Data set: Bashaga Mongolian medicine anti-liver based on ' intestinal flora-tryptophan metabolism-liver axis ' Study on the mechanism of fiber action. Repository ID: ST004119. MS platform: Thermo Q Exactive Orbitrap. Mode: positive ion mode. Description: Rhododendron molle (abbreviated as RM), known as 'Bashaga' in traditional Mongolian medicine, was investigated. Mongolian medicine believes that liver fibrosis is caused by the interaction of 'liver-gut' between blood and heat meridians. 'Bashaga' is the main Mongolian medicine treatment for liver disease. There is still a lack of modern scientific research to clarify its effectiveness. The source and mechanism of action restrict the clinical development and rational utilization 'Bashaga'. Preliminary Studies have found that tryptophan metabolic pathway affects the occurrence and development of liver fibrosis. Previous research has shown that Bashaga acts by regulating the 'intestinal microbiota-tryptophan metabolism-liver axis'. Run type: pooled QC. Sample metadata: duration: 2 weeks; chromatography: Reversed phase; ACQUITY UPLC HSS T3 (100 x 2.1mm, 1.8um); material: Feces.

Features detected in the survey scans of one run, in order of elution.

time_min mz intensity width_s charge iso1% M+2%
7.93 191.1069 1.7e5 52 - - -
7.93 719.4473 1.6e5 63 - - -
7.97 608.4312 9.7e5 9 - - -
7.97 179.1433 8.7e5 19 - - -
7.97 312.3627 4.2e5 17 - - -
7.97 265.1800 2.4e5 20 - - -
7.97 395.2924 1.6e5 13 - - -
8.01 200.2280 5.5e5 63 - - -
8.01 267.2321 4.3e5 22 - - -
8.01 440.3591 4.1e5 9 - - -
8.01 786.4484 3.9e5 26 1 38 -
8.01 674.4681 3.0e5 9 - - -
8.01 327.2898 2.3e5 28 - - -
8.01 147.1212 1.6e5 39 - - -
8.04 359.2948 2.1e6 9 - - -
8.04 441.3004 1.6e6 9 1 37 -
8.04 455.3523 1.0e6 11 1 33 -
8.04 490.2909 7.2e5 11 - - -
8.04 312.2535 5.7e5 17 - - -
8.04 455.3158 5.4e5 11 - - -
8.04 399.3264 4.6e5 15 - - -
8.04 377.2691 4.1e5 11 - - -
8.04 630.4419 4.0e5 11 - - -
8.04 450.2985 3.1e5 17 - - -
8.04 607.4562 2.1e5 11 - - -
8.04 223.1696 1.6e5 15 - - -
8.08 330.2641 1.7e6 11 1 17 -
8.08 396.2046 1.3e6 11 1 23 41
8.08 207.1747 6.8e5 13 - - -
8.08 161.1327 6.1e5 13 - - -
8.08 197.1539 5.3e5 13 - - -
8.08 165.1278 5.0e5 11 - - -
8.08 163.1484 4.8e5 11 - - -
8.08 149.1328 4.6e5 13 - - -
8.08 147.1171 4.5e5 13 - - -
8.08 211.1695 4.3e5 11 - - -
8.08 135.1171 4.2e5 26 - - -
8.08 225.1853 3.9e5 15 - - -
8.08 167.1433 3.9e5 11 - - -
8.08 111.1173 3.6e5 13 - - -
8.08 185.1540 3.6e5 17 - - -
8.08 199.1696 3.3e5 11 - - -
8.08 183.1383 3.3e5 15 - - -
8.08 221.2265 3.1e5 17 - - -
8.08 181.1590 3.0e5 13 - - -
8.08 125.1329 2.9e5 11 - - -
8.08 378.2321 2.8e5 15 - - -
8.08 153.1277 2.7e5 13 - - -
8.08 169.1225 2.5e5 24 - - -
8.08 123.1172 2.4e5 30 - - -
8.08 171.1383 2.4e5 13 - - -
8.08 157.1226 2.0e5 13 - - -
8.08 139.1120 1.9e5 28 - - -
8.08 179.1797 1.8e5 11 - - -
8.08 137.1327 1.7e5 28 - - -
8.08 143.1069 1.6e5 13 - - -
8.08 155.1069 1.6e5 26 - - -
8.08 141.0912 1.4e5 11 - - -
8.08 239.2008 1.4e5 9 - - -
8.11 351.2510 1.8e6 15 1 23 -
8.11 357.1735 1.1e6 11 - - -
8.11 586.4163 8.1e5 9 - - -
8.11 453.3368 7.5e5 9 - - -
8.11 151.1120 3.7e5 11 - - -
8.11 394.1815 3.2e5 11 - - -
8.11 435.3261 3.1e5 9 - - -
8.11 210.1331 2.9e5 9 - - -
8.11 293.2476 2.7e5 17 - - -
8.11 231.2110 2.0e5 13 - - -
8.11 506.3249 1.8e5 13 - - -
8.11 137.0964 1.8e5 20 - - -
8.11 195.1385 1.7e5 26 - - -
8.11 125.0965 1.5e5 30 - - -
8.11 105.0705 1.5e5 9 - - -
8.15 423.3626 2.4e6 9 1 33 -
8.15 322.2743 1.4e6 9 - - -
8.15 717.3964 8.6e5 13 1 39 -
8.15 441.3733 6.3e5 11 - - -
8.15 110.5223 5.5e5 11 - - -
8.15 375.3260 3.4e5 9 - - -
8.15 309.2427 3.3e5 30 - - -
8.15 393.3366 2.2e5 9 - - -
8.15 285.2427 2.2e5 9 - - -
8.15 395.3315 2.2e5 26 - - -
8.19 165.9832 2.1e6 17 - - -
8.19 152.9952 2.0e6 9 - - -
8.19 353.1777 1.8e6 15 1 21 -
8.19 138.9956 1.7e6 9 - - -
8.19 357.2791 1.6e6 15 1 24 -
8.19 394.2043 1.3e6 15 1 26 -
8.19 153.0113 1.0e6 9 - - -
8.19 205.0174 1.0e6 9 - - -
8.19 128.9511 9.9e5 9 - - -
8.19 542.3906 9.6e5 7 - - -
8.19 171.9933 9.3e5 9 - - -
8.19 111.9849 8.0e5 9 - - -
8.19 178.9910 7.2e5 9 - - -
8.19 282.9107 6.4e5 9 - - -
8.19 481.2930 6.2e5 9 - - -
8.19 179.9858 6.2e5 11 - - -
8.19 155.9909 6.1e5 9 - - -
8.19 166.9910 5.2e5 13 - - -
8.19 111.9689 4.9e5 13 - - -
8.19 130.9667 4.6e5 9 - - -
8.19 172.9566 4.6e5 9 - - -
8.19 163.9910 4.0e5 11 - - -
8.19 631.3588 3.7e5 22 1 50 -
8.19 167.9822 3.5e5 7 - - -
8.19 316.1835 3.3e5 26 - - -
8.19 112.9672 3.3e5 91 - - -
8.19 389.2489 3.2e5 35 - - -
8.19 193.0069 3.0e5 11 - - -
8.19 166.9834 2.6e5 9 - - -
8.19 354.9323 2.3e5 43 - - -
8.19 181.9782 2.3e5 15 - - -
8.19 367.2635 2.2e5 9 - - -
8.19 739.3778 2.1e5 17 - - -
8.19 391.2844 2.1e5 50 - - -
8.19 167.9988 2.0e5 20 - - -
8.19 125.9645 1.8e5 41 - - -
8.19 614.4117 1.8e5 13 - - -
8.19 365.1364 1.7e5 9 - - -
8.19 256.3000 1.6e5 20 - - -
8.19 166.9547 1.6e5 22 - - -
8.19 110.0237 1.5e5 24 - - -
8.22 409.3319 1.1e6 9 - - -
8.22 484.3426 1.0e6 7 - - -
8.22 510.3557 9.7e5 9 - - -
8.22 502.3590 2.1e5 17 - - -
8.22 203.1068 2.0e5 9 - - -
8.22 461.3628 1.8e5 20 - - -
8.22 199.9758 1.6e5 11 - - -
8.22 245.1902 1.4e5 11 - - -
8.22 161.0964 1.4e5 17 - - -
8.26 453.3193 8.4e5 9 - - -
8.26 498.3641 8.0e5 15 - - -
8.26 548.3714 5.2e5 9 1 35 -
8.26 391.3360 3.3e5 11 - - -
8.26 225.0912 2.8e5 9 - - -
8.26 209.0964 2.5e5 22 - - -
8.26 176.1563 2.3e5 9 - - -
8.26 303.2321 1.8e5 17 - - -
8.26 485.3262 1.5e5 13 - - -
8.26 601.3340 1.4e5 24 - - -
8.29 306.2794 8.7e5 11 1 22 -
8.29 478.2932 7.6e5 13 1 28 -
8.29 498.3274 4.8e5 13 - - -
8.29 371.2946 3.5e5 13 - - -
8.29 305.2477 1.8e5 17 - - -
8.29 494.8122 1.8e5 20 - - -
8.29 235.2059 1.6e5 15 - - -
8.33 146.0603 1.2e6 13 - - -
8.33 497.3243 8.9e5 11 - - -
8.33 192.0657 8.3e5 11 - - -
8.33 508.3764 4.9e5 11 1 34 -
8.33 548.3379 4.1e5 9 1 43 -
8.33 209.1902 3.4e5 9 - - -
8.33 588.3303 2.8e5 9 - - -
8.33 174.0553 2.5e5 7 - - -
8.33 566.3478 2.3e5 11 - - -
8.37 454.3380 8.7e5 17 - - -
8.37 421.3467 8.2e5 9 1 30 -
8.37 349.2353 5.0e5 24 - - -
8.37 453.3577 2.3e5 9 - - -
8.40 383.2948 1.7e6 9 - - -
8.40 177.1640 1.1e6 11 - - -
8.40 774.4843 9.0e5 15 1 33 -
8.40 401.3054 8.8e5 9 - - -
8.40 387.2897 7.9e5 6 - - -
8.40 369.2792 7.8e5 9 - - -
8.40 399.2722 7.5e5 9 - - -
8.40 247.1688 3.3e5 11 - - -
8.40 359.2793 3.2e5 9 - - -
8.40 471.3468 3.0e5 11 - - -
8.40 485.3088 2.7e5 13 - - -
8.40 760.5050 2.2e5 13 - - -
8.40 233.1539 2.0e5 11 - - -
8.40 377.3206 1.7e5 13 - - -
8.40 251.1644 1.5e5 13 - - -
8.44 319.2249 6.7e5 13 - - -
8.44 579.2934 3.2e5 9 - - -
8.48 214.2168 2.2e6 9 - - -
8.48 351.2897 1.6e6 9 - - -
8.48 410.3117 1.3e6 11 - - -
8.48 374.2253 9.8e5 61 2 51 -
8.48 395.2773 7.2e5 9 - - -
8.48 398.2419 7.0e5 24 - - -
8.48 355.2846 6.6e5 9 - - -
8.48 747.4425 6.2e5 28 1 47 -
8.48 689.4011 5.2e5 37 - - -
8.48 391.3211 5.0e5 9 - - -
8.48 415.2670 2.8e5 9 - - -
8.48 407.2775 2.6e5 11 - - -
8.48 377.2638 2.3e5 11 - - -
8.48 844.4893 2.0e5 28 - - -
8.48 661.4049 1.9e5 11 - - -
8.48 330.3003 1.7e5 15 - - -
8.48 271.1155 1.7e5 39 - - -
8.48 507.3682 1.6e5 33 - - -
8.48 285.2790 1.5e5 13 - - -
8.48 123.0445 1.4e5 9 - - -
8.51 515.3197 1.8e6 9 1 21 -
8.51 313.2739 1.3e6 9 1 21 -
8.51 366.2853 1.2e6 9 - - -
8.51 452.3138 1.1e6 9 - - -
8.51 331.2846 7.9e5 11 - - -
8.51 359.2585 5.0e5 9 - - -
8.51 371.2409 4.3e5 9 - - -
8.51 510.3646 3.8e5 13 - - -
8.51 295.6457 2.8e5 22 2 34 -
8.51 239.2372 2.4e5 20 - - -
8.51 151.0757 2.3e5 15 - - -
8.51 458.3716 2.0e5 15 - - -
8.51 133.0332 2.0e5 50 - - -
8.51 375.2521 1.8e5 15 - - -
8.51 243.0026 1.6e5 17 - - -
8.51 286.9066 1.5e5 13 - - -
8.55 296.2587 1.4e6 9 1 21 -
8.55 401.2692 5.8e5 7 - - -
8.55 267.1958 4.9e5 11 - - -
8.55 445.3684 3.7e5 11 - - -
8.55 191.1069 3.4e5 11 - - -
8.55 433.3321 3.3e5 7 - - -
8.59 110.5223 1.3e6 22 - - -
8.59 363.2896 9.6e5 9 - - -
8.59 305.2479 2.8e5 13 - - -
8.59 203.9714 2.3e5 117 - - -
8.59 130.1635 2.1e5 28 - - -
8.59 180.9901 1.6e5 17 - - -
8.59 111.0168 1.6e5 39 - - -
8.59 100.0145 1.5e5 65 - - -
8.62 121.0288 9.6e5 11 - - -
8.62 112.5202 7.6e5 19 - - -
8.62 775.4379 6.8e5 20 1 53 -
8.62 212.1436 6.3e5 11 - - -
8.62 301.1413 6.0e5 9 - - -
8.62 200.2453 4.4e5 30 - - -
8.62 413.3417 3.9e5 17 - - -
8.62 776.5363 3.2e5 9 - - -
8.62 256.3001 1.7e5 24 - - -
8.62 447.2904 1.7e5 54 - - -
8.62 100.0118 1.5e5 63 - - -
8.66 344.2799 1.9e6 9 - - -
8.66 338.2693 1.4e6 9 - - -
8.66 261.2216 9.7e5 9 - - -
8.66 353.1624 8.8e5 9 - - -
8.66 432.3149 6.9e5 9 - - -
8.66 132.0354 5.5e5 54 - - -
8.66 394.1891 5.0e5 13 - - -
8.66 732.5099 5.0e5 11 - - -
8.66 181.9885 2.7e5 20 - - -
8.66 179.9859 2.5e5 15 - - -
8.66 110.5191 2.5e5 15 - - -
8.66 267.2684 2.4e5 11 - - -
8.66 224.0117 2.3e5 11 - - -
8.66 429.3736 1.9e5 26 - - -
8.66 165.9911 1.8e5 54 - - -
8.66 385.3461 1.8e5 48 - - -
8.66 326.1964 1.6e5 20 - - -
8.69 409.3469 1.9e6 11 - - -
8.69 647.4498 1.4e6 13 - - -
8.69 649.4652 1.3e6 11 - - -
8.69 149.1328 1.2e6 11 - - -
8.69 163.1484 1.2e6 9 - - -
8.69 323.2735 1.2e6 6 - - -
8.69 515.2786 1.0e6 13 - - -
8.69 487.3760 8.2e5 9 - - -
8.69 645.4331 8.0e5 11 - - -
8.69 345.2043 7.7e5 28 2 45 -
8.69 181.1590 6.7e5 9 - - -
8.69 191.1798 6.5e5 13 - - -
8.69 249.1851 6.5e5 11 - - -
8.69 205.1954 6.4e5 9 - - -
8.69 263.2009 5.5e5 9 - - -
8.69 411.3629 5.1e5 28 - - -
8.69 186.2220 4.4e5 13 - - -
8.69 223.1696 3.7e5 11 - - -
8.69 499.3404 3.7e5 15 - - -
8.69 377.3418 3.7e5 22 - - -
8.69 245.2262 3.7e5 9 - - -
8.69 130.1542 3.0e5 78 - - -
8.69 797.4184 2.8e5 17 - - -
8.69 511.3397 2.7e5 24 - - -
8.69 479.2777 2.6e5 22 - - -
8.69 326.2693 2.5e5 15 - - -
8.69 303.2323 2.3e5 13 - - -
8.69 501.3198 2.2e5 21 - - -
8.69 470.2760 2.1e5 41 - - -
8.69 600.4683 2.1e5 30 - - -
8.69 158.1907 2.0e5 39 - - -
8.69 412.2547 2.0e5 26 - - -
8.69 690.4035 1.9e5 30 - - -
8.69 237.1851 1.8e5 9 - - -
8.69 245.1903 1.8e5 11 - - -
8.69 142.9915 1.8e5 30 - - -
8.69 431.3149 1.5e5 33 - - -
8.69 533.2933 1.5e5 20 - - -
8.69 131.1653 1.4e5 41 - - -
8.69 514.3226 1.4e5 15 - - -
8.73 397.3105 4.3e5 15 - - -
8.73 195.1385 3.6e5 11 - - -
8.73 149.0964 2.7e5 28 - - -
8.73 473.3630 2.4e5 19 - - -
8.73 228.2326 2.3e5 39 - - -
8.73 415.3577 2.0e5 52 - - -
8.73 181.1226 1.6e5 9 - - -
8.73 307.2634 1.5e5 15 - - -
8.77 285.2427 1.9e6 9 1 17 -
8.77 441.3371 1.7e6 9 1 34 -
8.77 483.3452 1.3e6 9 1 31 -
8.77 392.3162 1.1e6 7 - - -
8.77 493.3141 1.0e6 9 - - -
8.77 524.3717 8.2e5 9 - - -
8.77 303.2531 6.4e5 11 - - -
8.77 403.7481 4.7e5 71 - - -
8.77 453.2981 4.6e5 9 - - -
8.77 329.2690 4.2e5 7 - - -
8.77 661.4631 3.4e5 19 - - -
8.77 324.2019 1.4e5 41 - - -
8.80 423.3262 1.8e6 54 1 44 -
8.80 644.4581 1.2e6 9 - - -
8.80 377.2694 7.5e5 15 - - -
8.80 383.3676 4.3e5 28 - - -
8.80 805.4849 3.5e5 37 1 61 -
8.80 413.3056 2.7e5 11 - - -
8.80 419.3524 2.1e5 17 - - -
8.84 335.2582 2.3e6 9 - - -
8.84 261.2216 2.2e6 9 - - -
8.84 443.3163 1.3e6 9 1 27 -
8.84 399.3263 1.2e6 11 - - -
8.84 467.2413 5.9e5 11 - - -
8.84 243.2111 5.5e5 17 - - -
8.84 450.3580 4.4e5 11 - - -
8.84 832.5264 4.0e5 15 - - -
8.87 541.3352 2.1e6 11 1 31 -
8.87 185.1540 1.8e6 9 - - -
8.87 600.4322 1.6e6 9 - - -
8.87 345.2378 1.4e6 6 - - -
8.87 441.2617 1.1e6 15 1 23 -
8.87 357.3003 9.4e5 11 - - -
8.87 403.2465 9.4e5 67 - - -
8.87 455.3144 9.4e5 21 - - -
8.87 437.2216 8.9e5 15 - - -
8.87 125.0965 8.5e5 15 - - -
8.87 339.2897 6.9e5 13 - - -
8.87 286.2743 5.8e5 11 - - -
8.87 398.1996 5.7e5 9 - - -
8.87 327.2516 3.6e5 11 - - -
8.87 639.4837 3.5e5 13 - - -
8.87 463.2436 2.2e5 9 - - -
8.87 547.2728 1.6e5 26 - - -
8.91 213.1852 2.3e6 9 - - -
8.91 163.1484 2.0e6 9 - - -
8.91 149.1328 2.0e6 9 - - -
8.91 199.1696 2.0e6 9 - - -
8.91 181.1590 1.9e6 9 - - -
8.91 195.1748 1.9e6 9 - - -
8.91 227.2008 1.9e6 9 - - -
8.91 209.1903 1.8e6 9 - - -
8.91 191.1797 1.7e6 11 - - -
8.91 167.1434 1.6e6 9 - - -
8.91 118.0656 1.6e6 11 - - -
8.91 153.1277 1.5e6 9 - - -
8.91 135.1171 1.5e6 9 - - -
8.91 171.1382 1.4e6 9 - - -
8.91 396.2048 1.4e6 9 - - -
8.91 157.1226 1.3e6 9 - - -
8.91 139.1120 1.1e6 9 - - -
8.91 427.3222 1.1e6 9 - - -
8.91 241.2165 9.3e5 6 - - -
8.91 121.1016 8.7e5 11 - - -
8.91 481.2930 8.6e5 11 - - -
8.91 143.1070 8.4e5 11 - - -
8.91 517.2912 8.4e5 24 1 28 -
8.91 223.2060 8.0e5 9 - - -
8.91 437.2454 7.2e5 9 - - -
8.91 129.0914 7.0e5 9 - - -
8.91 205.1954 6.8e5 13 - - -
8.91 378.2095 6.7e5 9 - - -
8.91 372.2900 6.6e5 6 - - -
8.91 405.3521 6.1e5 15 - - -
8.91 595.4212 5.6e5 9 - - -
8.91 109.1018 5.5e5 11 - - -
8.91 395.2233 5.4e5 9 - - -
8.91 498.1461 5.1e5 9 - - -
8.91 411.3267 4.9e5 15 - - -
8.91 123.1172 4.8e5 15 - - -
8.91 515.3715 3.6e5 13 - - -
8.91 137.1327 3.5e5 13 - - -
8.91 107.0861 3.5e5 17 - - -
8.91 435.4445 3.2e5 19 - - -
8.91 307.2272 3.1e5 13 - - -
8.91 395.3677 2.9e5 26 - - -
8.91 349.2354 2.6e5 15 - - -
8.91 447.3476 2.2e5 30 - - -
8.91 433.3315 2.1e5 9 - - -
8.94 697.5225 2.3e6 6 - - -
8.94 443.3528 2.1e6 8 1 30 -
8.94 556.4061 2.1e6 8 1 33 -
8.94 189.1641 1.7e6 8 - - -
